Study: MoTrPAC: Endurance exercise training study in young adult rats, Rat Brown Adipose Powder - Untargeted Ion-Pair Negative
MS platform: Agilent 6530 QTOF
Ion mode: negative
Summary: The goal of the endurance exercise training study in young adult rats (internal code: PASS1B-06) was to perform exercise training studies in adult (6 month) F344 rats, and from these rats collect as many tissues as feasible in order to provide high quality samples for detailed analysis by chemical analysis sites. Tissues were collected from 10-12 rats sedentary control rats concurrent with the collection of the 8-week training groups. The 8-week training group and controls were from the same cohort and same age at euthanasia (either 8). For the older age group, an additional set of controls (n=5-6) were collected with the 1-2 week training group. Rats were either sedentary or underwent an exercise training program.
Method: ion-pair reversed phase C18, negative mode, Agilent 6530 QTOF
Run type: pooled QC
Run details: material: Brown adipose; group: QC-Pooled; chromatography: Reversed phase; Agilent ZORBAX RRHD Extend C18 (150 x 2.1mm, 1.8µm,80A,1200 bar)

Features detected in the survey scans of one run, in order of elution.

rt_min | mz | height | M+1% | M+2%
12.41 | 463.020 | 2.7e3 | - | -
12.46 | 850.166 | 5.4e3 | 35 | -
12.47 | 414.261 | 1.0e4 | 26 | -
12.47 | 924.127 | 3.6e3 | 28 | -
12.47 | 1009.104 | 2.8e3 | - | -
12.51 | 387.023 | 2.5e3 | - | -
12.54 | 481.019 | 2.1e3 | - | -
12.56 | 373.012 | 2.4e3 | - | -
12.62 | 475.028 | 2.4e3 | - | -
12.62 | 483.021 | 2.1e3 | - | -
12.64 | 423.011 | 3.0e3 | - | -
12.64 | 539.030 | 2.3e3 | - | -
12.66 | 597.246 | 4.6e3 | 33 | -
12.66 | 454.051 | 3.7e3 | - | -
12.66 | 599.261 | 3.4e3 | 39 | -
12.66 | 760.478 | 2.6e3 | 42 | -
12.67 | 484.376 | 3.5e3 | - | -
12.67 | 545.026 | 2.9e3 | - | -
12.67 | 531.020 | 2.8e3 | - | -
12.69 | 294.138 | 2.7e3 | - | -
12.69 | 391.007 | 2.4e3 | - | -
12.71 | 505.016 | 2.6e3 | - | -
12.71 | 507.024 | 2.5e3 | 39 | -
12.71 | 437.027 | 2.3e3 | - | -
12.71 | 541.029 | 2.1e3 | - | -
12.72 | 591.038 | 2.4e3 | - | -
12.72 | 465.020 | 2.3e3 | - | -
12.74 | 1160.679 | 2.4e3 | - | -
12.74 | 515.029 | 2.4e3 | - | -
12.74 | 513.030 | 2.4e3 | - | -
12.74 | 571.030 | 2.2e3 | - | -
12.76 | 559.025 | 2.6e3 | - | -
12.76 | 431.025 | 2.2e3 | - | -
12.77 | 405.016 | 2.9e3 | - | -
12.77 | 503.030 | 2.2e3 | - | -
12.79 | 549.020 | 2.2e3 | - | -
12.81 | 465.015 | 2.9e3 | - | -
12.81 | 527.034 | 2.7e3 | - | -
12.81 | 447.018 | 2.3e3 | - | -
12.81 | 701.042 | 2.2e3 | - | -
12.82 | 469.023 | 2.9e3 | - | -
12.82 | 497.031 | 2.4e3 | - | -
12.82 | 441.018 | 2.2e3 | - | -
12.84 | 675.032 | 2.6e3 | - | -
12.84 | 623.036 | 2.5e3 | - | -
12.86 | 864.181 | 3.5e3 | 46 | -
12.86 | 451.028 | 2.7e3 | - | -
12.86 | 475.022 | 2.4e3 | - | -
12.87 | 599.031 | 3.2e3 | - | -
12.87 | 431.288 | 2.5e3 | - | -
12.87 | 573.039 | 2.5e3 | - | -
12.87 | 705.035 | 2.5e3 | - | -
12.87 | 449.023 | 2.3e3 | - | -
12.87 | 477.027 | 2.3e3 | - | -
12.87 | 619.029 | 2.3e3 | 59 | -
12.89 | 425.339 | 2.8e3 | - | -
12.89 | 453.015 | 2.6e3 | - | -
12.89 | 479.026 | 2.3e3 | - | -
12.91 | 545.033 | 2.9e3 | - | -
12.91 | 400.246 | 2.5e3 | - | -
12.91 | 751.035 | 2.4e3 | - | -
12.92 | 455.019 | 3.0e3 | - | -
12.92 | 557.029 | 2.7e3 | - | -
12.92 | 465.023 | 2.4e3 | - | -
12.96 | 541.033 | 3.1e3 | - | -
12.96 | 437.021 | 2.9e3 | - | -
12.96 | 469.022 | 2.5e3 | - | -
12.97 | 575.029 | 2.7e3 | - | -
12.97 | 497.025 | 2.7e3 | - | -
12.97 | 535.026 | 2.5e3 | - | -
12.97 | 669.034 | 2.3e3 | - | -
12.99 | 713.034 | 2.5e3 | - | -
13.01 | 558.329 | 5.9e3 | 28 | -
13.01 | 469.026 | 3.4e3 | - | -
13.01 | 635.030 | 2.7e3 | - | -
13.01 | 555.354 | 2.2e3 | - | -
13.02 | 455.016 | 4.2e3 | - | -
13.02 | 473.017 | 3.3e3 | - | -
13.02 | 428.277 | 3.3e3 | - | -
13.02 | 433.007 | 2.2e3 | - | -
13.04 | 721.037 | 3.3e3 | - | -
13.04 | 541.023 | 3.2e3 | - | -
13.04 | 463.013 | 2.9e3 | - | -
13.04 | 467.016 | 2.9e3 | - | -
13.04 | 731.046 | 2.8e3 | - | -
13.04 | 527.031 | 2.6e3 | - | -
13.04 | 755.049 | 2.6e3 | - | -
13.04 | 491.016 | 2.5e3 | - | -
13.06 | 663.027 | 3.3e3 | - | -
13.06 | 513.022 | 3.1e3 | - | -
13.06 | 701.046 | 2.9e3 | - | -
13.06 | 481.020 | 2.9e3 | 44 | -
13.06 | 503.023 | 2.6e3 | - | -
13.06 | 453.009 | 2.5e3 | - | -
13.06 | 445.013 | 2.4e3 | - | -
13.07 | 521.023 | 2.6e3 | - | -
13.07 | 343.260 | 2.5e3 | - | -
13.09 | 143.108 | 4.4e3 | - | -
13.09 | 609.032 | 4.2e3 | - | -
13.09 | 501.026 | 3.4e3 | - | -
